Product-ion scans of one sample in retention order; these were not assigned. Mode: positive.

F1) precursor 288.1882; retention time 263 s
224.164|100
242.173|74
206.153|25
171.110|21
225.164|19
132.102|18
225.099|18
243.176|17
178.157|16
170.095|16
168.081|15
196.171|15
182.114|14
109.100|14
153.087|14
164.115|13
156.079|12
108.082|12
100.074|12
148.993|12
117.073|11
112.082|11
86.094|11
105.068|11
83.013|10
164.046|10
120.086|10
95.070|10

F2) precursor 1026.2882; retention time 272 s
147.043|100
293.100|53
258.043|46
121.028|43
413.121|31
271.057|20
289.070|18
579.170|18
420.095|17
283.079|13
294.107|12
414.119|11
580.169|10
169.046|9
213.090|9
392.074|9
259.048|9
284.077|9
249.074|8
433.113|8
151.036|8
272.063|7
265.067|7
275.088|7
148.048|7
214.054|6
257.081|6
107.050|6

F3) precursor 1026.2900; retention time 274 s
147.043|100
293.101|75
121.029|64
413.121|35
258.043|25
289.069|24
283.080|22
414.123|15
169.048|11
214.052|10
420.096|10
275.089|10
284.079|10
294.104|10
148.047|9
265.069|8
122.031|7
139.039|7
213.088|6
111.045|6
257.079|6
271.060|6
232.063|6
249.073|6
151.038|5
231.101|5
259.052|5
1026.294|5

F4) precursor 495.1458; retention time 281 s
495.147|100
147.043|25
136.076|18
129.103|14
151.038|14
223.109|13
110.070|12
115.087|11
159.095|9
187.096|9
178.091|9
181.105|8
185.167|8
269.158|8
409.071|8
87.057|8
117.034|8
141.100|8
312.175|8
107.081|8
130.053|8
169.037|8
108.027|7
322.187|7
158.076|7
159.075|7
191.116|7
204.117|7

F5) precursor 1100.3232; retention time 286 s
293.101|100
271.059|86
147.044|65
433.114|39
466.112|32
121.027|29
270.050|25
294.103|21
198.074|19
272.062|19
484.123|18
595.169|17
434.115|17
288.060|14
243.063|13
629.175|12
938.276|12
628.161|11
300.083|11
576.157|11
450.112|10
119.048|9
467.113|9
726.205|9
725.202|9
148.048|8
269.045|8
808.223|8

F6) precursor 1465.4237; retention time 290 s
1465.422|100
541.112|95
703.163|52
1011.273|51
1173.331|30
1157.312|29
1012.280|26
704.167|26
542.114|25
865.218|23
271.059|21
1174.334|20
849.223|17
1303.373|16
1158.314|14
1304.363|12
705.170|11
850.223|10
995.260|10
866.226|9
1013.279|9
433.110|8
1175.332|8
147.043|7
543.116|7
1159.319|6
1305.369|5
996.265|5

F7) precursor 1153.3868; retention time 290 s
147.043|100
1153.394|82
121.028|61
1153.385|57
699.240|54
293.101|50
287.057|47
270.051|47
862.288|45
271.064|42
251.140|42
433.113|38
537.189|35
681.229|32
294.098|31
861.273|29
166.030|26
272.064|24
861.313|23
288.059|21
579.199|21
148.045|21
700.245|18
519.180|18
120.056|17
595.166|17
126.057|16
431.069|16

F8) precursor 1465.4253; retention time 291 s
1465.424|100
541.111|92
703.165|80
1011.275|45
1173.326|36
704.167|35
542.113|33
271.059|30
1157.312|30
1012.278|29
865.218|23
849.222|23
1174.331|21
1303.365|16
1158.308|16
850.226|13
995.255|11
1013.283|10
1304.377|10
866.219|10
705.168|9
1175.338|8
579.171|8
1159.324|8
147.043|7
293.100|7
996.264|6
272.063|6

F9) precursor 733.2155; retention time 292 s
147.043|100
541.111|67
271.060|30
542.115|27
703.161|18
293.103|17
148.046|12
543.117|9
704.174|9
705.177|8
119.047|7
272.074|6
213.090|6
165.056|6
91.056|5
257.085|5
107.050|5

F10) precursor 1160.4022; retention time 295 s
177.055|100
160.098|49
322.147|32
142.086|32
178.057|22
1160.396|21
271.061|18
293.102|17
339.105|16
323.152|15
125.060|14
433.110|12
309.093|11
147.044|11
409.092|10
161.097|10
340.115|9
195.065|8
515.157|8
95.051|8
571.139|8
815.130|8
119.045|8
321.098|8
60.907|7
272.059|7
149.071|7
369.172|7

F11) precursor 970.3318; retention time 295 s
354.133|100
970.334|33
355.135|30
516.187|28
147.044|28
293.100|26
336.123|19
177.055|18
498.174|14
517.189|7
228.101|7
808.277|7
356.139|6
294.105|6
396.149|5
499.174|5
271.057|5
160.096|5
148.047|4

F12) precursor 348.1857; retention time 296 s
123.044|100
222.112|71
293.185|23
165.054|16
223.113|11
124.047|8
294.187|7
137.059|6
112.113|5
129.138|5

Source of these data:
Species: Solanum tuberosum
MS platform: maXis Impact
Sample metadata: method: C18 reversed-phase, positive polarity, maXis Impact; flesh color: Red; material: potato tuber; strain: Mountain Rose; treatment: raw (unprocessed)
Title: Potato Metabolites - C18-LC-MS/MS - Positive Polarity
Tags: Potato metabolites
